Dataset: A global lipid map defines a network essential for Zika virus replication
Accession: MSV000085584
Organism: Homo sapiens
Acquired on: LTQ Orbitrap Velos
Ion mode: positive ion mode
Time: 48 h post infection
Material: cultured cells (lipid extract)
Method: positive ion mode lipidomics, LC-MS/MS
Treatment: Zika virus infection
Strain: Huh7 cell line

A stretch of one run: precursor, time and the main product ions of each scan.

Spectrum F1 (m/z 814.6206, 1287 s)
771.5617:3 756.5539:3 629.5663:5 186.0668:3 185.0478:22 184.0587:100

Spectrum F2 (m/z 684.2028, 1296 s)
489.0560:3 475.0040:9 429.0891:50 418.9959:6 415.0374:4 400.9851:19 359.0287:84 355.0704:77 341.0183:100 324.9868:2 299.0620:16 295.1031:4 285.0098:19 281.0512:19 266.9993:9 239.0951:16 225.0432:31 223.0639:8 221.0847:50 209.0114:2 207.0325:9 167.0556:4 149.0450:31 147.0658:8

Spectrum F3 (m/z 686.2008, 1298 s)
477.0028:15 431.0870:59 430.0899:22 429.0887:27 402.9838:23 400.9858:13 361.0265:90 360.0291:43 359.0287:81 357.0684:75 356.0709:39 355.0702:64 343.0158:100 342.0185:56 341.0180:96 301.0601:11 299.0613:19 285.0096:22 283.0484:15 281.0512:22 239.0952:27 227.0390:17 225.0432:47 223.0801:25 222.0849:18 221.0845:76 149.0450:58 147.0660:16

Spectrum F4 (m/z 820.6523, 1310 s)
777.4786:4 762.7394:100 761.6162:19 760.8245:3 679.6117:43 678.8522:5 677.9409:3 635.6412:5 184.0619:4

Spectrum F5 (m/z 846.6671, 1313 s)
731.8875:6 723.9329:6 705.5815:11 673.4497:6 656.7333:6 536.6870:6 500.1308:6 478.3293:6 465.6625:7 422.9881:6 349.2492:6 336.3120:7 288.7506:5 262.7385:6 190.2137:5 184.0733:100 151.8992:5

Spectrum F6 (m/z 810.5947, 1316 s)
810.5994:40 752.5342:3 751.5248:66 628.5392:4 627.5323:100 605.5509:42 467.2539:4 184.0735:9 146.9820:86

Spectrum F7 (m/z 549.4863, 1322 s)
549.4930:100 531.5504:3 530.5643:3 493.5939:1 475.4756:5 321.3420:2 313.2912:20 311.2053:1 297.3727:1 293.2244:5 285.2709:4 265.2538:16 247.2394:3 239.2288:20 237.2137:35 221.2051:2 219.2755:9 211.1530:6 177.1719:1 153.1904:1 151.1479:2 149.0942:5 139.1769:2 137.1109:5 135.0963:6 125.1387:3 123.0757:6 121.1422:3

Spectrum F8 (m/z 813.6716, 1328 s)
795.7103:20 794.8370:3 754.6780:12 753.6141:21 752.5380:2 629.6423:4 628.5549:8 186.0450:6 185.0764:22 184.0603:100

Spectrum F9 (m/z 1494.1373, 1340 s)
1353.2230:3 748.5762:48 747.6447:61 746.5208:40 607.5823:52 606.5701:100 605.5736:60

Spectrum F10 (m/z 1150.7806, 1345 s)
1132.9166:100 1080.8375:9 1074.7063:8 1056.1959:5 1019.0880:6 990.7556:7 988.8489:28 987.7743:12 986.6722:5 970.8774:28 866.4890:26 838.7070:11 836.5557:7 830.5283:4 800.7086:10 788.0207:19 768.5401:8 699.5419:8 646.5710:47 628.7378:12 605.5348:9 565.2676:5 439.3520:4 282.2491:6

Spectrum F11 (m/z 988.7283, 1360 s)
988.7170:40 970.7206:100 953.9048:2 936.5835:7 929.5134:3 928.6719:4 908.2265:3 906.2515:3 903.8077:3 903.1269:3 848.3951:4 846.4816:2 822.4380:3 815.8874:2 808.7375:20 804.5598:3 765.9449:4 735.1690:9 721.5924:3 706.6017:6 695.4475:3 668.4929:4 664.8874:5 646.6301:52 628.5444:6 532.4067:3 374.0168:2 265.1893:2

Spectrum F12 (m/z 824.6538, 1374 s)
765.5971:33 764.5771:9 683.5493:59 641.6361:3 538.4844:3 184.0140:100

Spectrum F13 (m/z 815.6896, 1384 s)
797.6926:26 186.0959:9 185.0832:27 184.0691:100

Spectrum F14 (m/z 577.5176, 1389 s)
577.5146:100 503.4790:7 341.3487:1 321.2499:12 313.2344:14 303.2196:2 297.2528:2 265.2061:55 247.2019:13 239.1448:23 237.1091:1 221.1313:3 177.1372:2 165.0925:3 163.1000:2 151.0909:4 149.0774:4 139.1121:1 137.0897:3 135.1448:6 125.0628:1 123.0742:4 121.1346:2

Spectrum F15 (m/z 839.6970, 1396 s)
821.7574:29 780.6357:21 779.7018:11 656.6302:3 184.8495:3 184.0762:100

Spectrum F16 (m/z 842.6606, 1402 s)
786.6956:8 783.6415:16 657.7111:9 184.9764:3 184.0835:100

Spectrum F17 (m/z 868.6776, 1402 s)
810.5258:23 808.8807:5 792.7767:27 792.1401:3 683.6165:6 648.7361:4 630.6063:7 184.0207:100

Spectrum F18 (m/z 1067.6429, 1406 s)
1011.5809:11 955.5182:100 899.4562:22 843.3937:4

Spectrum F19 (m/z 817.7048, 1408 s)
799.7725:12 774.6929:2 186.0804:9 185.0356:27 184.0323:100

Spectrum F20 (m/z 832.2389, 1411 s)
489.0565:2 429.0894:6 418.9970:4 415.0368:26 400.9850:11 359.0287:19 355.0702:99 344.9779:7 341.0181:22 326.9649:5 299.0618:33 295.1020:2 285.0098:18 281.0511:43 266.9994:9 239.0951:15 225.0430:19 221.0845:44 207.0325:4 186.0775:2 185.0771:10 184.0734:100 167.0554:4 149.0449:28 147.0658:8 146.9825:3

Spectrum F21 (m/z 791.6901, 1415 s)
773.6440:9 772.6859:2 667.5924:18 666.5827:12 186.0002:7 184.9969:25 183.9846:100

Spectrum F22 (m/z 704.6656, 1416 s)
690.1348:2 687.6077:20 686.5609:37 685.4486:6 677.9514:2 674.6043:4 669.6047:2 668.5853:6 657.8016:3 651.6149:3 647.2825:8 646.5640:100 645.5186:3 644.4827:5 628.6702:54 606.5988:8 603.6605:5 579.3666:10 563.5757:3 522.1975:2 519.4595:2 480.5668:3 404.2217:5 383.4313:2 283.3061:7 187.1845:2 185.2202:3 184.0660:22

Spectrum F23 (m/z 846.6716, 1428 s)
828.6097:2 788.5796:10 787.5388:15 786.6957:5 661.5930:18 536.4258:3 183.9727:100

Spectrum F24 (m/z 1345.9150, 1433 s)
1327.6870:8 1286.9261:12 1278.4489:12 1240.5033:11 1200.6401:12 1047.6508:9 997.8849:100 996.8571:29 883.6674:8 859.0133:18 851.3968:9 850.6298:19 846.2041:12 823.2715:24 797.6414:31 796.9606:21 795.4948:17 777.4616:12 767.5646:14 716.4933:14 612.4008:8 575.6550:10 553.2199:12 551.5562:14 548.4354:9 547.6057:26 533.4849:9 524.4863:11

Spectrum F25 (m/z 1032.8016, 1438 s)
974.6141:28 957.3005:2 956.7001:100 794.7705:3 650.5842:13 632.5858:58 614.6126:3

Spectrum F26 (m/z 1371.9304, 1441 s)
1354.2288:33 1286.8802:18 1270.4448:38 1253.7047:15 1117.5485:41 1090.6799:17 1082.2838:24 1022.8536:24 1005.9558:18 862.1116:11 850.5156:40 837.9796:18 825.4723:37 824.5319:42 823.5835:52 822.7991:82 821.6283:18 819.5375:14 811.4460:16 599.4744:14 573.4921:54 572.2604:11 550.2474:14 549.5839:33 548.3737:14 547.5105:100 522.9182:12 521.5054:12

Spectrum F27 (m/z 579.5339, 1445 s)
579.5405:100 325.3036:1 323.3453:1 297.3329:1 285.2608:1 267.2480:16 249.2600:4 239.2373:20 221.2527:2 193.2099:1 179.2151:1 167.1605:1 165.1644:2 151.1566:3 139.1175:1 137.1192:4 125.1032:1 123.0867:4

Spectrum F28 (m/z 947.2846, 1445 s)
929.6641:2 889.7028:3 887.7393:5 886.8435:3 884.7689:3 865.8799:27 864.8044:100 844.6894:2 837.9239:3 782.6989:2 709.6810:2 690.4552:3 665.8014:3

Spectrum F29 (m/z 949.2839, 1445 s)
893.5895:3 890.7621:8 889.6971:8 888.6200:12 867.6603:30 866.6888:22 865.3580:8 864.6322:76 863.7017:100 860.4995:3 838.5607:8 837.6364:10 800.5178:2 766.1508:5 754.4555:5 576.5645:2

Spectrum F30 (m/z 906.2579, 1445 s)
489.0547:3 475.0028:5 429.0886:30 418.9948:6 415.0368:19 400.9843:16 359.0285:57 355.0701:100 344.9761:6 341.0179:72 326.9659:5 299.0617:37 295.1035:4 285.0096:23 281.0510:45 266.9990:11 239.0949:22 225.0430:35 223.0635:2 221.0844:67 209.0115:2 207.0323:11 184.0734:8 167.0551:5 149.0449:42 147.0657:11
